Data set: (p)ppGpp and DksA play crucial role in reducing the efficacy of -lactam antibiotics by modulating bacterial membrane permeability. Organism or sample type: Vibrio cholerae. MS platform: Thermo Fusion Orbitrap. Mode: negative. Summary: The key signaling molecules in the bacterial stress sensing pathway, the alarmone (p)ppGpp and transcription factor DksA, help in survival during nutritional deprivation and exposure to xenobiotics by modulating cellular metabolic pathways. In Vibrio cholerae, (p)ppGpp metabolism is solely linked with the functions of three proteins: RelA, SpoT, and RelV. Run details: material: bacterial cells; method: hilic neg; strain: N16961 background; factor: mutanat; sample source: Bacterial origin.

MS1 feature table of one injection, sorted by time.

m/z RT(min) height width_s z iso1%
127.0011 9.60 5.0e4 28 - -
120.9276 9.60 5.4e3 87 - -
112.0232 9.63 5.9e3 448 - -
352.2132 9.63 5.2e3 150 - -
202.9604 9.63 4.8e3 94 - -
466.8702 9.66 1.0e4 420 - -
254.8907 9.66 6.2e3 310 - -
297.1532 9.69 1.6e4 414 - -
328.8228 9.69 6.8e3 271 - -
133.0141 9.72 5.0e4 119 - -
187.0975 9.72 7.2e3 138 - -
492.8556 9.72 6.1e3 21 - -
136.9910 9.72 5.5e3 227 - -
524.7715 9.75 7.2e3 156 - -
158.0821 9.75 4.9e3 88 - -
94.0296 9.75 4.6e3 11 - -
426.8008 9.75 4.6e3 18 - -
89.0242 9.78 5.5e4 74 - -
468.8678 9.81 6.5e3 60 - -
508.7973 9.81 5.6e3 12 - -
622.7491 9.81 5.5e3 18 - -
194.9058 9.81 5.4e3 46 - -
408.7709 9.84 6.7e3 62 - -
225.1861 9.84 6.5e3 284 - -
670.8377 9.84 6.0e3 119 - -
127.0763 9.84 6.0e3 119 - -
143.9155 9.84 5.5e3 51 - -
236.9713 9.84 5.1e3 23 - -
139.0511 9.89 5.7e3 46 - -
502.7244 9.89 5.5e3 21 - -
312.9269 9.89 4.6e3 88 - -
550.8136 9.92 1.0e4 113 - -
426.7942 9.92 8.0e3 147 - -
320.7469 9.92 6.0e3 64 - -
338.7754 9.92 5.4e3 143 - -
180.8400 9.95 9.9e3 30 - -
85.0293 9.95 6.5e3 48 - -
435.2697 9.95 5.2e3 41 - -
87.0450 9.98 7.0e3 222 - -
134.9444 9.98 5.4e3 18 - -
336.7781 9.98 5.0e3 35 - -
127.0011 10.01 4.2e4 9 - -
326.1879 10.01 5.7e3 237 - -
144.0746 10.01 5.4e3 41 - -
178.9726 10.01 5.4e3 16 - -
311.1689 10.04 3.2e4 388 - -
127.0399 10.04 6.2e3 161 - -
132.0566 10.04 6.0e3 124 - -
294.8774 10.04 5.1e3 21 - -
330.8147 10.07 9.9e3 283 - -
482.7609 10.07 5.6e3 112 - -
348.7863 10.07 5.4e3 269 - -
296.9013 10.10 1.3e4 656 - -
352.9971 10.10 4.7e3 58 - -
132.0202 10.13 5.0e3 48 - -
143.0712 10.19 4.2e4 124 - -
144.0664 10.19 5.4e3 225 - -
450.8963 10.19 5.3e3 158 - -
606.7766 10.19 5.1e3 80 - -
215.0328 10.22 4.9e3 55 - -
118.9516 10.28 5.2e3 73 - -
526.8342 10.28 4.7e3 18 - -
115.0399 10.31 4.2e4 26 - -
134.0471 10.31 3.5e4 37 - -
312.8487 10.31 6.7e3 35 - -
339.2001 10.31 6.3e3 220 - -
135.8946 10.31 5.4e3 298 - -
624.7462 10.34 5.9e3 299 - -
232.9791 10.34 5.1e3 181 - -
444.8232 10.36 7.0e3 35 - -
223.0824 10.36 5.7e3 179 - -
336.7782 10.36 5.4e3 11 - -
566.7695 10.39 5.3e3 23 - -
123.0279 10.39 5.1e3 21 - -
410.7685 10.39 5.0e3 26 - -
402.7556 10.39 4.8e3 26 - -
450.8387 10.42 1.5e4 209 - -
408.8283 10.45 1.0e4 271 - -
180.8400 10.45 8.9e3 58 - -
140.0352 10.45 6.5e3 115 - -
322.8015 10.48 4.8e3 136 - -
221.0667 10.48 4.7e3 64 - -
272.8381 10.51 6.9e3 177 - -
334.8384 10.54 9.2e3 292 - -
338.8935 10.54 4.7e3 92 - -
211.1340 10.57 5.3e3 46 - -
98.9667 10.60 5.1e4 188 - -
132.0566 10.60 4.9e3 71 - -
384.7838 10.60 4.6e3 122 - -
404.8123 10.63 5.5e3 269 - -
121.0406 10.63 5.0e3 73 - -
157.0518 10.63 4.9e3 18 - -
416.8413 10.66 7.6e3 214 - -
139.0512 10.66 5.5e3 57 - -
120.0565 10.66 5.0e3 172 - -
375.2485 10.66 5.0e3 18 - -
135.0310 10.69 5.5e3 53 - -
178.0621 10.69 4.7e3 46 - -
83.0249 10.75 3.9e4 209 - -
324.9821 10.75 4.7e3 18 - -
123.9019 10.78 1.1e4 278 - -
134.9444 10.78 6.5e3 19 - -
147.0298 10.78 5.0e3 227 - -
354.8202 10.78 5.0e3 53 - -
490.7740 10.81 5.5e3 158 - -
145.0505 10.84 6.8e3 188 - -
482.7610 10.84 4.8e3 41 - -
490.8314 10.84 4.7e3 25 - -
124.0514 10.84 4.6e3 41 - -
157.0869 10.87 3.6e4 223 - -
312.1722 10.87 8.8e3 82 - -
171.1026 10.90 3.7e4 78 - -
476.8625 10.93 5.3e3 67 - -
101.0242 10.96 5.2e4 167 - -
82.0296 10.96 6.2e3 285 - -
146.0457 10.96 4.8e3 41 - -
604.7826 10.96 4.7e3 65 - -
648.7908 10.98 5.1e3 179 - -
506.8054 11.01 7.2e3 101 - -
590.7492 11.01 4.8e3 44 - -
115.0399 11.04 4.3e4 43 - -
270.2158 11.07 5.4e3 46 - -
238.8011 11.07 5.3e3 25 - -
354.8412 11.07 4.8e3 50 - -
134.0471 11.10 3.4e4 51 - -
220.7929 11.10 5.3e3 20 - -
322.7441 11.16 5.7e3 135 - -
388.9129 11.19 5.4e3 37 - -
135.0310 11.19 5.0e3 98 - -
588.7511 11.22 6.6e3 175 - -
213.1860 11.25 5.2e3 154 - -
158.9700 11.28 3.4e4 523 - -
144.1109 11.28 3.3e4 12 - -
370.8334 11.28 1.8e4 689 - -
152.0464 11.28 4.7e3 99 - -
125.8996 11.31 6.0e3 16 - -
272.9135 11.31 5.7e3 262 - -
161.9445 11.34 6.3e3 273 - -
138.0307 11.34 5.1e3 62 - -
171.1026 11.40 3.7e4 46 - -
183.1026 11.40 6.3e3 213 - -
294.9032 11.43 5.1e4 716 - -
171.8742 11.43 7.5e3 149 - -
121.0405 11.43 5.4e3 96 - -
548.8158 11.49 1.2e4 255 - -
352.2132 11.49 5.6e3 30 - -
124.0515 11.49 5.2e3 59 - -
172.1059 11.49 5.1e3 103 - -
298.8806 11.52 5.1e3 43 - -
178.0621 11.55 4.6e3 11 - -
530.8499 11.61 6.4e3 57 - -
622.7493 11.61 5.7e3 117 - -
224.7905 11.64 4.8e3 44 - -
144.0746 11.67 5.3e3 62 - -
125.8999 11.67 5.2e3 74 - -
132.0565 11.67 4.8e3 46 - -
115.0399 11.70 4.6e4 76 - -
180.8400 11.70 8.4e3 41 - -
140.0351 11.70 5.7e3 39 - -
387.2755 11.70 5.5e3 60 - -
458.9096 11.70 5.3e3 57 - -
120.0565 11.70 4.6e3 60 - -
83.0249 11.73 4.3e4 39 - -
134.0471 11.73 3.4e4 21 - -
526.7689 11.73 8.6e3 80 - -
662.7671 11.73 6.2e3 202 - -
378.8647 11.73 5.8e3 184 - -
158.0902 11.73 5.2e3 83 - -
144.1109 11.76 3.2e4 25 - -
97.0406 11.76 1.1e4 369 - -
336.7783 11.76 4.9e3 94 - -
242.9855 11.76 4.7e3 35 - -
326.1108 11.78 5.6e3 329 - -
352.8678 11.78 4.8e3 237 - -
484.7585 11.78 4.6e3 12 - -
250.9817 11.81 4.7e3 21 - -
378.8856 11.84 7.0e3 200 - -
215.0328 11.84 5.0e3 66 - -
134.0470 11.87 3.3e4 9 - -
265.1481 11.87 5.8e3 182 - -
238.8011 11.87 5.5e3 175 - -
400.7578 11.90 6.1e3 158 - -
420.7213 11.90 5.5e3 133 - -
150.9479 11.93 4.7e3 43 - -
566.7695 11.99 6.8e3 35 - -
180.8397 12.02 6.2e3 18 - -
375.2755 12.05 5.3e3 19 - -
378.9045 12.05 5.0e3 189 - -
232.9790 12.05 5.0e3 69 - -
129.0192 12.05 5.0e3 67 - -
101.0242 12.11 5.3e4 46 - -
98.9667 12.11 5.3e4 110 - -
134.0471 12.11 3.7e4 25 - -
164.0352 12.11 5.8e3 39 - -
180.8400 12.17 9.8e3 85 - -
85.0293 12.17 5.4e3 129 - -
410.8264 12.17 5.1e3 48 - -
164.0208 12.17 4.7e3 108 - -
93.0092 12.20 7.8e3 363 - -
588.8346 12.23 8.2e3 200 - -
